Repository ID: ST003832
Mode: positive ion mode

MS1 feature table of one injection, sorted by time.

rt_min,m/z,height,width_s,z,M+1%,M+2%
10.73,270.148,4.3e5,30,1,8,-
10.73,234.077,3.9e5,23,-,-,-
10.73,248.087,1.5e5,15,-,-,-
10.73,387.070,1.3e5,12,-,-,-
10.73,357.055,1.1e5,12,-,-,-
10.73,89.107,6.9e4,29,-,-,-
10.73,244.066,6.9e4,15,-,-,-
10.73,261.120,6.4e4,18,-,-,-
10.73,285.093,6.4e4,14,-,-,-
10.73,307.026,6.2e4,12,-,-,-
10.73,155.082,6.1e4,26,-,-,-
10.73,245.056,5.0e4,14,-,-,-
10.73,246.001,4.6e4,12,-,-,-
10.73,831.757,4.2e4,12,-,-,-
10.73,179.035,3.9e4,15,-,-,-
10.73,349.074,3.8e4,8,-,-,-
10.75,244.079,4.2e5,11,1,10,-
10.75,335.073,3.3e5,12,1,11,-
10.75,232.043,3.0e5,17,-,-,-
10.75,231.011,2.1e5,21,-,-,-
10.75,230.027,1.4e5,17,-,-,-
10.75,281.029,1.4e5,11,-,-,-
10.75,214.032,1.1e5,18,-,-,-
10.75,118.079,8.3e4,35,-,-,-
10.75,260.197,8.3e4,15,-,-,-
10.75,250.051,8.3e4,32,-,-,-
10.75,391.101,7.4e4,11,-,-,-
10.75,247.042,4.8e4,15,-,-,-
10.75,162.009,4.4e4,29,-,-,-
10.75,385.003,4.0e4,15,-,-,-
10.75,141.066,3.7e4,502,-,-,-
10.78,262.139,1.6e5,12,1,15,-
10.78,304.161,1.3e5,14,-,-,-
10.78,311.095,9.6e4,110,-,-,-
10.78,301.053,4.5e4,18,-,-,-
10.78,382.114,3.8e4,12,-,-,-
10.80,500.023,4.4e4,15,-,-,-
10.80,198.097,3.7e4,18,-,-,-
10.83,322.070,2.1e5,12,-,-,-
10.83,339.096,1.3e5,12,-,-,-
